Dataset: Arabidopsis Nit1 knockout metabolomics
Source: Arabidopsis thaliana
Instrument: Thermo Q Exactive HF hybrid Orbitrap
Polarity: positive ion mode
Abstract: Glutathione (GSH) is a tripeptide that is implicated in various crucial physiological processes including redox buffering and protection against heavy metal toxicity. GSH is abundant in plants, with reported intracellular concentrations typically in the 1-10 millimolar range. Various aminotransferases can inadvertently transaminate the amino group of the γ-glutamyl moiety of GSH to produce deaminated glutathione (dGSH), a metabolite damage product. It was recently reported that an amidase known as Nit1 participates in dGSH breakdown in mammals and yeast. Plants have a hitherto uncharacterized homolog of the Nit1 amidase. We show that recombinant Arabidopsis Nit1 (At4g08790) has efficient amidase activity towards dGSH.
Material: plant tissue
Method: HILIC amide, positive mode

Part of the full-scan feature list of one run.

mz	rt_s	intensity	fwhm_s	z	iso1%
92.0708	460	1.5e6	3	-	-
390.1375	460	1.5e6	1	-	-
100.0758	460	6.3e6	4	-	-
229.0322	460	5.3e6	2	-	-
66.1156	460	2.7e6	2	-	-
287.1353	460	2.4e6	4	-	-
218.1026	461	9.1e6	2	1	11
512.2068	461	6.3e6	2	1	29
101.0599	461	5.9e6	3	-	-
299.1341	461	5.6e6	3	1	14
137.0811	461	4.1e6	3	-	-
177.0873	461	3.6e6	2	-	-
225.0760	461	3.6e6	3	-	-
263.0741	461	3.5e6	2	-	-
166.0724	461	2.8e6	1	-	-
164.0921	461	2.4e6	2	-	-
263.0565	461	2.4e6	1	-	-
205.1187	461	2.0e6	2	-	-
189.1236	461	1.8e6	2	-	-
224.0775	461	1.8e6	2	-	-
153.6810	461	1.8e6	1	-	-
283.0904	461	1.8e6	2	-	-
152.6386	461	1.8e6	1	-	-
259.1406	461	1.7e6	3	-	-
375.0906	461	1.7e6	1	-	-
150.8685	461	1.5e6	2	-	-
83.0493	461	1.4e6	4	-	-
64.1032	461	1.3e6	1	-	-
187.0369	461	5.7e6	2	-	-
191.1029	461	5.7e6	1	-	-
154.1557	461	5.0e6	2	-	-
113.0000	461	3.9e6	2	-	-
177.1235	461	3.2e6	1	-	-
209.0189	461	2.5e6	2	-	-
136.0971	461	2.2e6	2	-	-
285.1086	461	2.2e6	2	-	-
163.0901	461	2.1e6	38	-	-
344.1920	461	2.0e6	2	-	-
176.0920	461	1.6e6	6	-	-
155.5002	461	1.6e6	3	-	-
144.1019	461	1.6e6	2	-	-
191.1215	461	1.4e6	17	-	-
233.1133	461	1.3e6	7	-	-
159.0767	461	5.5e6	3	-	-
507.1384	461	4.9e6	2	1	26
161.0381	461	4.8e6	3	-	-
74.0966	461	3.4e6	11	-	-
119.0897	461	2.9e6	2	-	-
285.0400	461	2.0e6	3	-	-
131.0817	461	1.6e6	3	-	-
89.0792	461	1.5e6	10	-	-
132.0657	461	1.4e6	2	-	-
130.0653	461	1.3e6	3	-	-
124.0395	462	9.5e6	2	1	6
430.1746	462	2.5e6	2	-	-
335.1606	462	1.8e6	2	-	-
358.1713	462	1.6e6	2	-	-
407.0988	462	1.0e7	3	1	17
300.1657	462	7.5e6	3	1	11
423.0727	462	6.6e6	3	1	19
302.1351	462	5.6e6	3	1	14
531.1904	462	3.5e6	1	1	23
163.0603	462	2.8e6	3	-	-
475.1907	462	2.2e6	2	-	-
190.1076	462	2.2e6	9	-	-
143.0818	462	2.0e6	3	-	-
93.0548	462	1.7e6	3	-	-
305.1423	463	8.5e6	2	1	13
175.1080	463	5.1e6	2	1	9
391.1247	463	3.1e6	2	-	-
260.1152	463	2.3e6	2	-	-
352.2237	463	1.3e6	3	-	-
217.0897	463	7.2e6	2	1	7
249.0375	463	6.1e6	3	1	6
210.0975	463	3.2e6	3	1	8
228.1711	463	2.9e6	3	1	11
219.1343	463	2.5e6	7	-	-
268.1217	463	2.1e6	4	1	12
97.0286	463	2.0e6	3	-	-
193.0710	463	1.9e6	3	-	-
157.0497	463	1.4e6	3	-	-
328.1607	463	5.5e6	4	-	-
158.0272	463	4.5e6	3	1	5
317.1427	463	1.2e6	2	-	-
325.1399	464	1.1e7	3	1	15
194.1026	464	4.2e6	7	-	-
154.0976	464	2.2e6	3	-	-
333.1161	464	5.2e6	4	1	12
349.0903	464	2.9e6	4	1	11
270.0588	464	2.1e6	2	-	-
286.0328	464	2.0e6	2	-	-
144.0658	464	1.5e6	4	-	-
333.1054	464	1.3e6	3	-	-
206.1027	465	4.2e6	4	1	11
388.1820	465	3.0e6	4	-	-
129.0370	465	2.7e6	52	1	8
252.1081	465	4.5e6	4	1	9
512.2070	465	3.8e6	2	1	26
205.0823	465	3.8e6	2	1	12
227.0642	465	3.4e6	2	-	-
141.0660	465	3.2e6	3	-	-
213.1237	465	3.1e6	7	1	11
444.2235	465	2.8e6	3	1	23
505.2277	465	2.7e6	2	1	22
243.0382	465	2.7e6	2	-	-
335.1638	465	2.0e6	3	-	-
338.1563	465	1.8e6	2	-	-
262.0385	465	1.7e6	2	-	-
176.1284	465	1.5e6	7	-	-
268.0930	465	1.3e6	5	-	-
483.2456	465	1.3e6	2	-	-
98.0602	465	1.0e7	3	1	5
190.1440	465	6.6e6	5	1	10
132.0479	465	4.3e6	9	-	-
185.1651	465	2.7e6	5	1	15
188.0920	465	1.3e6	3	-	-
205.1186	466	1.0e7	3	1	9
363.1668	466	4.4e6	2	1	20
174.0876	466	3.7e6	6	1	7
365.0872	466	3.0e6	3	1	15
337.1400	466	2.8e6	3	1	16
164.0920	466	2.4e6	4	-	-
266.0520	466	2.4e6	2	-	-
103.0392	466	2.2e6	2	-	-
360.1327	466	2.0e6	3	-	-
240.1710	466	5.2e6	3	1	13
234.0434	466	1.9e6	3	-	-
268.0820	466	1.8e6	3	-	-
279.0836	466	1.8e6	5	-	-
128.0708	467	2.4e6	9	-	-
202.0713	467	1.7e6	3	-	-
147.0669	467	6.5e6	50	-	-
162.1126	467	5.5e6	3	1	7
132.0656	467	4.9e6	2	-	-
272.1245	467	2.9e6	3	1	10
554.1284	467	2.1e6	2	1	21
114.0552	467	2.0e6	5	-	-
219.0979	467	1.5e6	2	-	-
354.1190	467	1.4e6	2	-	-
400.1470	467	1.4e6	2	-	-
238.1288	467	1.3e6	6	-	-
231.1707	468	6.8e6	3	1	11
81.0449	468	3.1e6	3	-	-
248.0955	468	2.1e6	5	-	-
275.1242	468	2.1e6	3	-	-
244.1296	468	1.7e6	3	-	-
526.1894	468	1.3e6	3	-	-
295.1295	468	1.3e6	4	1	22
176.0556	468	7.1e6	2	1	7
132.0657	468	6.6e6	3	1	5
198.0376	468	3.2e6	2	-	-
214.0116	468	3.2e6	2	-	-
150.0763	468	2.8e6	3	-	-
231.0981	468	2.2e6	12	1	10
460.1928	468	1.9e6	3	1	24
213.1349	468	1.6e6	4	-	-
259.1405	468	1.0e7	5	1	11
100.0759	468	6.7e6	7	-	-
287.0378	468	2.4e6	2	-	-
143.0817	468	1.4e6	3	-	-
187.1080	469	4.2e6	3	-	-
445.1571	469	3.4e6	2	1	21
294.1011	469	3.1e6	3	1	13
252.0904	469	2.1e6	3	-	-
197.1731	469	1.9e6	50	-	-
335.1318	469	1.9e6	3	-	-
449.1061	469	3.6e6	3	1	20
433.1320	469	3.2e6	3	1	17
280.0668	469	3.1e6	2	-	-
207.0801	469	2.9e6	3	-	-
137.0809	469	2.9e6	1	-	-
101.0598	469	2.0e6	2	-	-
263.0402	469	1.5e6	2	-	-
428.1768	470	8.5e6	3	1	17
261.1085	470	5.7e6	5	1	12
323.1639	470	4.4e6	3	1	12
129.0660	470	4.4e6	3	1	3
418.1349	470	2.4e6	5	1	22
247.1292	470	1.5e6	3	-	-
149.0922	470	1.3e6	4	-	-
295.1405	470	1.1e7	4	1	15
235.1114	470	4.1e6	3	-	-
137.0810	470	3.9e6	4	-	-
67.5228	470	3.4e6	3	-	-
261.1450	470	2.2e6	3	1	7
299.1340	470	2.2e6	5	-	-
243.1818	470	2.0e6	3	-	-
67.5240	470	2.0e6	3	-	-
330.1397	471	1.7e6	5	-	-
363.1667	471	1.4e6	2	-	-
316.1607	471	1.3e6	5	-	-
100.0758	471	7.0e6	7	1	6
216.0858	471	4.8e6	38	-	-
148.0969	471	4.8e6	2	1	8
516.2307	471	4.4e6	3	1	24
321.1160	471	1.0e7	5	1	13
86.0602	471	8.9e6	2	1	5
193.0710	471	8.4e6	5	1	8
148.0594	471	5.0e6	52	-	-
228.1080	471	3.9e6	5	-	-
64.0190	471	3.0e6	3	-	-
294.1187	471	1.9e6	3	1	24
64.0201	471	1.9e6	3	-	-
337.0899	472	6.1e6	5	-	-
169.0974	472	4.5e6	7	1	10
129.0548	472	3.3e6	5	1	10
175.1080	472	2.7e6	4	-	-
104.0707	472	2.4e6	7	-	-
263.1242	472	1.9e6	5	-	-
87.0442	472	1.7e6	5	-	-
101.0421	472	1.6e6	50	-	-
97.0286	472	1.4e6	5	-	-
554.1869	472	1.4e6	3	1	13
538.2125	472	1.3e6	3	1	13
247.0928	472	3.0e6	2	-	-
285.0489	472	1.9e6	2	-	-
349.1110	472	1.9e6	5	-	-
365.0851	472	1.8e6	3	-	-
344.1557	472	1.7e6	7	1	15
269.0749	472	1.7e6	2	-	-
176.1106	472	1.6e6	2	-	-
111.0442	472	1.5e6	5	-	-
232.1195	472	1.4e6	8	-	-
249.0374	473	9.7e6	4	1	8
236.1132	473	6.5e6	4	1	8
241.0744	473	4.6e6	4	1	10
120.0657	473	2.7e6	2	-	-
245.1500	473	2.1e6	3	1	15
312.1110	473	2.0e6	7	-	-
199.1080	473	2.0e6	5	-	-
277.0623	473	1.8e6	3	-	-
243.0480	473	1.5e6	4	-	-
302.1715	473	2.3e6	3	-	-
464.2875	473	5.3e6	3	1	24
355.1141	473	5.2e6	3	1	15
148.0969	473	4.8e6	3	-	-
219.1343	473	4.4e6	4	1	11
150.0763	473	2.5e6	3	-	-
300.1083	473	1.9e6	3	-	-
276.1744	473	1.7e6	3	-	-
138.0552	473	1.5e6	3	-	-
292.2023	474	7.9e6	3	1	18
482.2650	474	5.1e6	2	1	22
362.0865	474	4.5e6	3	1	14
61.0401	474	2.4e6	3	-	-
260.1610	474	2.0e6	3	1	12
245.1631	474	1.8e6	3	-	-
227.1393	474	1.8e6	3	-	-
348.1405	474	1.7e6	3	-	-
200.1033	474	1.6e6	3	-	-
61.0411	474	1.4e6	3	-	-
254.2229	474	1.3e6	3	-	-
231.1165	474	1.0e7	33	-	-
116.0708	474	9.1e6	15	-	-
247.1291	474	4.1e6	3	1	13
425.1772	474	2.0e6	3	1	13
460.1944	474	1.6e6	3	1	21
259.0217	474	1.4e6	4	-	-
203.0553	474	1.3e6	5	-	-
238.0923	474	1.3e6	4	-	-
248.1132	475	7.7e6	2	1	13
529.2222	475	5.1e6	3	1	25
261.1449	475	4.7e6	2	1	13
230.1027	475	2.8e6	2	-	-
166.0535	475	1.9e6	2	-	-
208.0641	475	1.4e6	3	-	-
180.0691	476	4.8e6	3	1	7
176.1032	476	4.6e6	5	1	9
147.0224	476	3.5e6	3	-	-
293.1711	476	2.4e6	6	1	15
232.1005	476	2.4e6	3	1	9
308.1344	476	2.0e6	2	1	14
115.0868	476	3.8e6	4	1	7
74.0966	476	2.7e6	10	-	-
162.0898	476	1.6e6	4	-	-
173.0560	477	4.1e6	4	1	9
375.1151	477	2.6e6	3	1	16
269.1842	478	2.3e6	2	-	-
258.1452	478	6.9e6	4	1	14
515.2606	478	6.6e6	3	1	23
136.0928	478	4.3e6	3	-	-
471.1171	478	3.3e6	2	1	17
254.0696	478	2.5e6	2	-	-
212.1032	478	2.3e6	3	-	-
605.2054	478	2.1e6	2	-	-
323.1242	478	1.8e6	2	-	-
294.1010	478	1.6e6	3	-	-
224.0954	478	1.5e6	3	-	-
265.0679	478	1.0e7	3	1	11
235.1114	478	7.2e6	4	-	-
86.0602	478	6.9e6	3	-	-
206.0849	478	5.6e6	2	1	14
233.1134	478	2.8e6	4	-	-
388.1817	478	2.6e6	4	1	26
353.1348	478	2.4e6	2	-	-
553.1440	478	1.4e6	2	-	-
300.1293	479	4.6e6	3	1	12
332.1455	479	3.7e6	4	1	16
261.1448	479	2.1e6	3	-	-
365.1825	479	2.0e6	2	1	27
285.1118	479	1.7e6	4	-	-
114.0552	479	1.7e6	8	-	-
303.1380	479	3.5e6	2	1	16
453.2242	479	1.8e6	2	2	53
366.1698	479	1.7e6	3	-	-
436.1456	480	5.5e6	2	1	19
337.1398	480	5.1e6	3	1	16
196.0642	480	1.7e6	10	-	-
343.0432	480	1.0e7	3	1	14
327.0690	480	5.4e6	3	1	14
260.1609	480	1.8e6	4	-	-
322.1137	480	1.1e7	3	1	13
198.0876	480	8.1e6	4	1	9
419.1124	480	3.1e6	2	1	21
136.0994	480	2.7e6	3	-	-
120.0657	480	2.2e6	4	-	-
386.1662	480	1.7e6	4	1	10
326.1086	480	1.6e6	2	-	-
195.1059	480	1.4e6	7	-	-
397.1540	480	1.4e6	2	-	-
258.0977	480	1.3e6	4	-	-
176.0669	481	2.2e6	3	-	-
203.1030	482	6.6e6	3	1	9
262.1289	482	4.1e6	6	-	-
294.1189	482	2.8e6	3	1	17
261.1086	482	1.8e6	6	-	-
286.1766	482	1.7e6	3	1	19
186.0764	482	1.5e6	3	-	-
147.0765	482	9.0e6	8	1	7
541.1826	482	5.9e6	2	1	22
225.0431	482	5.7e6	3	1	7
370.1549	482	1.6e6	4	-	-
230.1139	482	1.4e6	6	-	-
100.0760	482	6.4e6	2	-	-
123.0653	482	2.0e6	1	-	-
319.1141	483	2.4e6	2	1	25
122.0813	483	2.2e6	3	-	-
510.2567	483	1.7e6	2	1	28
184.1811	483	1.7e6	3	-	-
143.0818	483	1.4e6	4	-	-
102.0915	483	1.2e6	4	-	-
305.1460	484	9.8e6	4	-	-
323.0744	484	8.4e6	4	1	13
162.0763	484	7.5e6	6	1	6
123.0654	484	6.4e6	3	-	-
285.1186	484	6.3e6	4	1	10
180.0869	484	5.3e6	6	-	-
279.1192	484	4.1e6	4	1	12
349.1150	484	3.1e6	3	-	-
294.1550	484	2.8e6	3	1	11
105.0548	484	2.1e6	4	-	-
215.1141	484	1.7e6	3	-	-
270.1188	484	1.5e6	3	-	-
342.1400	484	1.5e6	3	-	-
177.0872	484	1.4e6	3	-	-
416.1772	484	1.3e6	3	-	-
356.0773	484	8.8e6	3	1	12
146.0811	484	5.0e6	2	-	-
87.0442	484	1.9e6	4	-	-
202.1077	484	1.5e6	3	-	-
252.0904	484	1.3e6	3	-	-
212.0227	484	5.2e6	3	1	7
330.1763	484	1.4e6	3	-	-
192.0691	485	7.6e6	3	-	-
326.1086	485	5.8e6	2	1	10
303.1378	485	4.7e6	3	1	14
258.1187	485	4.0e6	3	1	10
263.1242	485	3.9e6	4	-	-
157.0610	485	3.8e6	12	1	7
330.1400	485	2.4e6	4	1	16
501.2450	485	1.5e6	3	1	31
231.0981	485	1.4e6	10	-	-
247.1292	485	1.3e6	3	-	-
263.0742	485	1.2e6	3	-	-
280.0854	485	1.1e7	2	1	12
395.1932	485	8.9e6	2	1	16
254.0874	485	8.2e6	3	1	9
248.1132	485	4.2e6	2	1	14
228.1710	485	3.9e6	3	1	13
192.0869	485	2.7e6	3	-	-
174.0764	485	2.7e6	2	-	-
275.0168	485	2.3e6	2	-	-
516.2446	485	2.3e6	2	1	20
259.0428	485	2.0e6	2	-	-
128.0708	485	1.9e6	4	-	-
223.0816	485	1.7e6	3	-	-
373.0737	485	1.5e6	2	-	-
219.0502	486	1.7e6	3	-	-
240.2074	486	1.3e6	3	-	-
248.0955	486	1.3e6	4	-	-
249.1085	486	3.9e6	8	-	-
408.1438	486	3.7e6	2	1	12
70.0652	486	2.4e6	2	-	-
130.0694	486	8.6e6	3	1	8
100.0758	486	6.9e6	6	-	-
83.0605	486	4.6e6	3	-	-
209.0846	486	3.3e6	3	1	11
113.0000	486	2.3e6	4	-	-
454.1859	486	2.0e6	2	-	-
134.0974	486	2.0e6	4	-	-
